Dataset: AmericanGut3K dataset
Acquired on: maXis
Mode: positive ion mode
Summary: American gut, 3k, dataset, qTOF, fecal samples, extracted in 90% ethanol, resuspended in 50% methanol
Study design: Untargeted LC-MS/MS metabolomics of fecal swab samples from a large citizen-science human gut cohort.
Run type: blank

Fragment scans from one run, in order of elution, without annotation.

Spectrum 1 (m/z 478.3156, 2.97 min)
|Product m/z|int|
|:-:|:-:|
|79.0504|21|
|89.0539|17|
|133.0860|32|
|203.1092|12|
|215.1050|14|
|263.0000|13|
|311.9451|14|
|317.0851|13|
|352.0409|13|
|372.2245|14|
|373.8452|15|
|389.2010|13|
|406.6777|15|
|444.0240|14|
|459.2851|100|
|460.2896|20|
|472.1029|19|
|476.3038|36|

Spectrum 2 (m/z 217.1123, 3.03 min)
|Product m/z|int|
|:-:|:-:|
|99.0390|51|
|99.0812|57|
|105.0723|53|
|122.9936|72|
|127.0411|62|
|141.0003|45|
|145.0733|60|
|155.1071|43|
|195.2490|68|
|200.9872|100|
|203.1945|49|

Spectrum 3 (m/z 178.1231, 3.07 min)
|Product m/z|int|
|:-:|:-:|
|105.0717|6|
|118.9436|4|
|119.0504|30|
|120.0477|10|
|121.0309|6|
|128.0563|7|
|134.0794|6|
|135.0475|7|
|148.0671|8|
|150.9711|7|
|151.9751|5|
|152.0252|5|
|154.9452|6|
|160.0934|4|
|167.9830|8|
|168.9881|5|
|178.1239|100|

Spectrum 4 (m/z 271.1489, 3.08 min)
|Product m/z|int|
|:-:|:-:|
|95.0865|8|
|121.1017|7|
|123.9473|7|
|129.0691|7|
|137.1329|8|
|148.9725|10|
|171.1235|7|
|172.0135|7|
|187.1643|9|
|207.1343|9|
|209.0347|10|
|210.1013|7|
|229.0797|11|
|237.9403|9|
|249.0258|11|
|263.9703|8|
|265.0919|8|
|271.1505|100|

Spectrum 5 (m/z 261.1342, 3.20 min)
|Product m/z|int|
|:-:|:-:|
|83.0863|6|
|93.0762|7|
|120.0538|5|
|121.0648|4|
|136.9878|5|
|176.9441|5|
|177.0112|6|
|185.0873|4|
|197.1192|5|
|220.0965|7|
|227.1149|5|
|228.0911|7|
|228.1508|8|
|235.9631|5|
|237.8913|9|
|243.1538|5|
|244.1689|5|
|261.1331|100|

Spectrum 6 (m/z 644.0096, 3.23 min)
|Product m/z|int|
|:-:|:-:|
|153.0173|11|
|165.9424|7|
|176.9754|8|
|267.1732|7|
|324.0947|7|
|328.9243|15|
|393.9639|8|
|410.1993|11|
|412.9887|7|
|487.8354|7|
|495.2061|12|
|496.8748|12|
|516.0212|8|
|520.0020|8|
|526.5340|9|
|640.9983|12|
|642.2905|8|
|644.0184|100|

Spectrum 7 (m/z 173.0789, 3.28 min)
|Product m/z|int|
|:-:|:-:|
|81.0717|7|
|131.0835|5|
|131.9288|5|
|132.0070|19|
|133.9642|6|
|137.0531|8|
|149.9361|6|
|150.0099|13|
|155.9773|7|
|161.0615|8|
|167.9503|5|
|170.0598|6|
|173.0773|100|

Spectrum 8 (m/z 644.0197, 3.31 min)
|Product m/z|int|
|:-:|:-:|
|173.0772|7|
|177.1116|8|
|212.8809|7|
|243.0104|7|
|268.0014|8|
|307.2657|7|
|351.1788|10|
|383.1155|7|
|414.7787|12|
|424.9625|12|
|429.8928|9|
|527.0965|9|
|563.0604|11|
|609.4190|7|
|640.9974|23|
|641.5096|11|
|641.9966|8|
|644.0145|100|

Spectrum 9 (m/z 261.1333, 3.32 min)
|Product m/z|int|
|:-:|:-:|
|84.9599|6|
|99.0430|5|
|133.0829|8|
|178.9895|7|
|184.8838|4|
|199.1690|7|
|207.1366|10|
|246.8253|6|
|261.1311|100|

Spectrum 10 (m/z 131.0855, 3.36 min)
|Product m/z|int|
|:-:|:-:|
|78.9958|7|
|86.0954|8|
|87.0435|5|
|97.0046|5|
|115.0542|8|
|131.0845|100|

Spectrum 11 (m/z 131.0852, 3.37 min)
|Product m/z|int|
|:-:|:-:|
|86.0974|34|
|87.0409|7|
|88.9903|8|
|91.0541|6|
|97.0065|8|
|106.0101|7|
|113.0312|12|
|120.0223|8|
|131.0862|100|

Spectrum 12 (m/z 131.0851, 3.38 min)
|Product m/z|int|
|:-:|:-:|
|78.9965|4|
|86.0963|11|
|89.9636|5|
|90.8778|6|
|97.0057|6|
|110.0208|8|
|112.9168|6|
|115.0167|7|
|115.0517|4|
|116.9656|7|
|117.0637|6|
|120.0265|8|
|128.0218|7|
|129.0673|6|
|131.0854|100|
